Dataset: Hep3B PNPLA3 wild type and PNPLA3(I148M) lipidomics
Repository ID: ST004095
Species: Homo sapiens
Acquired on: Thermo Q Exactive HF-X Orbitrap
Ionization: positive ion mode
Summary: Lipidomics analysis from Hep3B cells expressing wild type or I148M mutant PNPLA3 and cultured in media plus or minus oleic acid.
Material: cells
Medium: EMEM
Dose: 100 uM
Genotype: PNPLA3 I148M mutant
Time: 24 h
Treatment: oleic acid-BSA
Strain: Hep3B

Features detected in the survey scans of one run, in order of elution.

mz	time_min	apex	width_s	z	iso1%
820.518	10.48	9.4e5	11	-	-
647.645	10.48	8.0e5	13	1	46
1557.107	10.48	7.5e5	6	-	-
868.606	10.48	7.4e5	6	-	-
722.511	10.48	6.3e5	5	-	-
1519.097	10.48	6.1e5	9	-	-
821.595	10.48	5.6e5	4	-	-
1505.077	10.48	5.4e5	4	-	-
1532.097	10.48	5.2e5	5	-	-
1567.117	10.50	2.5e6	6	1	81
813.498	10.50	1.4e6	10	1	38
740.559	10.50	1.1e6	14	-	-
1573.077	10.50	7.9e5	3	-	-
739.526	10.50	6.6e5	4	-	-
858.598	10.50	6.1e5	6	-	-
740.520	10.51	7.0e6	24	-	-
603.534	10.51	2.6e6	8	1	46
786.529	10.51	1.4e6	16	-	-
265.252	10.51	1.1e6	7	-	-
748.511	10.51	5.9e5	7	-	-
613.519	10.53	3.8e6	5	1	33
890.575	10.53	3.6e6	5	1	49
1500.099	10.53	2.0e6	7	1	80
752.521	10.54	7.0e6	9	1	48
741.529	10.54	5.8e6	15	1	31
787.527	10.54	1.9e6	14	-	-
873.550	10.54	1.1e6	6	-	-
722.546	10.56	3.0e6	7	-	-
703.233	10.56	2.2e6	5	1	49
703.440	10.56	1.9e6	11	2	65
703.690	10.57	3.0e6	12	-	-
391.777	10.57	1.6e6	6	-	-
715.061	10.57	1.2e6	6	-	-
1433.103	10.57	9.0e5	9	1	111
703.481	10.59	3.7e6	12	-	-
703.460	10.59	2.3e6	11	1	46
1074.335	10.59	1.5e6	6	-	-
788.526	10.59	1.2e6	6	-	-
1428.625	10.59	1.2e6	7	-	-
1417.135	10.59	9.2e5	4	2	152
246.101	10.59	5.4e5	97	-	-
698.147	10.60	6.5e6	10	-	-
709.066	10.60	6.1e6	10	-	-
1428.124	10.60	4.8e6	8	1	110
710.080	10.60	2.7e6	10	1	34
1467.108	10.60	2.0e6	8	1	70
1076.842	10.60	1.9e6	9	1	98
703.419	10.60	1.9e6	10	-	-
1065.849	10.60	1.8e6	8	2	110
1445.127	10.62	5.6e6	7	1	93
703.667	10.62	3.6e6	11	-	-
793.543	10.62	1.2e6	12	-	-
792.539	10.62	1.0e6	6	-	-
1485.134	10.62	8.5e5	13	1	124
742.562	10.63	7.7e6	6	1	40
1459.121	10.63	1.5e6	10	1	80
726.061	10.63	1.0e6	6	-	-
569.542	10.65	4.5e6	5	-	-
685.567	10.65	3.7e6	11	1	48
699.141	10.65	3.4e6	10	-	-
376.395	10.65	3.4e6	4	-	-
1077.341	10.65	2.4e6	8	2	78
723.049	10.65	1.8e6	10	-	-
563.505	10.65	1.3e6	6	-	-
1074.836	10.65	1.0e6	7	-	-
747.609	10.65	9.6e5	7	-	-
536.504	10.66	6.1e6	6	1	44
661.529	10.66	4.4e6	6	1	45
776.582	10.66	3.3e6	13	1	46
729.662	10.66	2.9e6	6	1	47
812.545	10.66	2.3e6	8	-	-
813.545	10.66	2.0e6	5	-	-
1026.692	10.66	1.7e6	8	1	52
627.533	10.66	7.9e5	3	-	-
667.615	10.67	5.6e6	11	1	44
702.652	10.67	3.7e6	10	-	-
779.540	10.67	1.6e6	10	-	-
666.603	10.67	8.9e5	4	-	-
665.656	10.69	6.8e6	17	1	48
1509.138	10.69	6.0e6	6	1	71
830.558	10.69	2.2e6	13	-	-
274.274	10.69	1.9e6	15	-	-
805.555	10.69	1.2e6	13	-	-
769.559	10.69	1.0e6	9	-	-
1612.131	10.71	2.1e6	5	1	106
806.640	10.71	1.9e6	8	-	-
908.618	10.71	1.2e6	12	-	-
688.636	10.71	1.0e6	15	-	-
718.644	10.71	8.0e5	5	-	-
313.321	10.71	7.1e5	4	-	-
684.611	10.71	6.6e5	4	-	-
1441.216	10.72	1.1e6	5	1	73
1535.153	10.72	8.9e5	4	-	-
756.595	10.72	7.4e5	5	-	-
723.601	10.73	2.2e6	11	1	36
844.526	10.73	1.7e6	11	-	-
813.310	10.73	1.2e6	11	-	-
201.639	10.73	7.4e5	6	-	-
201.644	10.73	7.3e5	9	-	-
752.559	10.73	5.2e5	3	-	-
707.602	10.75	3.6e6	7	1	61
709.583	10.75	1.9e6	12	1	53
818.591	10.75	1.8e6	14	1	47
798.529	10.75	1.6e6	8	-	-
365.305	10.75	1.3e6	6	-	-
594.486	10.75	8.4e5	6	-	-
786.600	10.75	6.1e5	7	-	-
806.499	10.76	1.8e6	6	-	-
1536.158	10.76	1.2e6	10	-	-
831.563	10.76	8.2e5	5	-	-
302.788	10.76	7.7e5	14	-	-
722.551	10.78	3.5e6	7	1	32
715.510	10.78	8.3e5	8	-	-
732.812	10.78	8.0e5	11	-	-
745.498	10.79	1.3e6	10	-	-
227.070	10.79	1.1e6	254	-	-
208.148	10.79	7.2e5	9	-	-
1409.106	10.81	1.8e6	13	1	88
805.623	10.81	9.5e5	8	-	-
589.519	10.81	7.0e5	11	-	-
1538.114	10.82	7.5e6	4	1	82
1512.100	10.82	4.5e6	5	1	77
706.480	10.82	2.6e6	11	-	-
858.599	10.82	2.4e6	11	1	64
1638.147	10.82	1.8e6	5	1	103
839.652	10.82	1.7e6	11	-	-
702.071	10.82	1.3e6	8	-	-
1664.161	10.82	1.3e6	3	1	99
713.074	10.82	1.1e6	10	-	-
1488.104	10.82	9.5e5	5	-	-
1412.068	10.84	6.7e6	4	1	92
744.496	10.84	3.5e6	7	-	-
825.606	10.84	1.7e6	8	-	-
716.556	10.84	9.0e5	14	-	-
688.522	10.84	7.8e5	15	-	-
706.198	10.84	7.5e5	5	-	-
1438.084	10.85	4.7e6	12	1	90
1528.038	10.85	4.4e6	5	1	85
1596.101	10.85	3.6e6	5	1	86
786.503	10.85	3.5e6	6	1	44
751.571	10.85	2.9e6	13	1	51
1468.093	10.85	1.8e6	5	-	-
802.595	10.85	1.4e6	11	-	-
1570.082	10.85	1.4e6	8	-	-
826.596	10.85	1.0e6	7	-	-
496.420	10.85	8.1e5	14	-	-
706.891	10.85	7.9e5	8	-	-
599.503	10.85	7.4e5	5	-	-
208.143	10.85	6.7e5	7	-	-
682.561	10.87	5.6e6	5	1	38
1470.052	10.87	4.9e6	5	1	95
701.078	10.87	2.5e6	10	-	-
520.509	10.87	2.2e6	5	-	-
1435.122	10.87	1.5e6	11	1	76
699.604	10.87	1.2e6	9	-	-
518.493	10.87	1.2e6	5	-	-
556.442	10.87	9.6e5	6	-	-
758.381	10.87	9.0e5	4	-	-
628.499	10.87	8.9e5	8	-	-
1554.053	10.88	6.4e6	6	1	101
712.063	10.88	2.6e6	10	-	-
1622.117	10.88	2.1e6	9	-	-
1494.109	10.88	1.8e6	12	1	70
678.508	10.88	1.2e6	15	-	-
708.507	10.88	9.4e5	10	-	-
1496.068	10.90	7.5e6	9	1	89
512.416	10.90	7.5e5	6	-	-
705.527	10.91	7.8e5	7	-	-
1519.123	10.93	1.3e6	4	-	-
820.585	10.94	2.2e6	5	1	37
1623.120	10.94	2.1e6	10	1	73
664.491	10.94	1.4e6	5	-	-
739.598	10.96	2.4e6	6	-	-
904.590	10.96	1.9e6	7	-	-
1602.053	10.96	1.6e6	6	1	75
1544.068	10.96	1.5e6	7	-	-
828.491	10.96	8.1e5	5	-	-
797.074	10.97	2.7e6	9	-	-
784.086	10.97	2.6e6	3	-	-
627.534	10.97	1.8e6	4	-	-
1038.692	10.97	1.6e6	5	-	-
785.072	10.97	1.3e6	8	-	-
722.511	10.99	2.9e6	6	1	60
1545.071	10.99	2.3e6	6	1	46
771.513	10.99	1.4e6	11	-	-
738.379	11.00	5.8e6	9	-	-
726.795	11.00	5.7e6	12	-	-
928.591	11.00	3.8e6	6	1	56
727.786	11.00	2.5e6	10	-	-
1548.100	11.02	6.2e6	6	-	-
739.396	11.02	2.5e6	11	-	-
512.416	11.02	7.2e5	7	-	-
1572.100	11.03	3.8e6	7	1	85
1550.104	11.03	2.5e6	5	-	-
770.508	11.03	2.3e6	18	-	-
732.696	11.03	1.9e6	5	-	-
1537.096	11.03	1.4e6	4	-	-
884.615	11.05	2.8e6	10	1	53
776.210	11.05	2.1e6	7	-	-
732.925	11.05	2.1e6	7	-	-
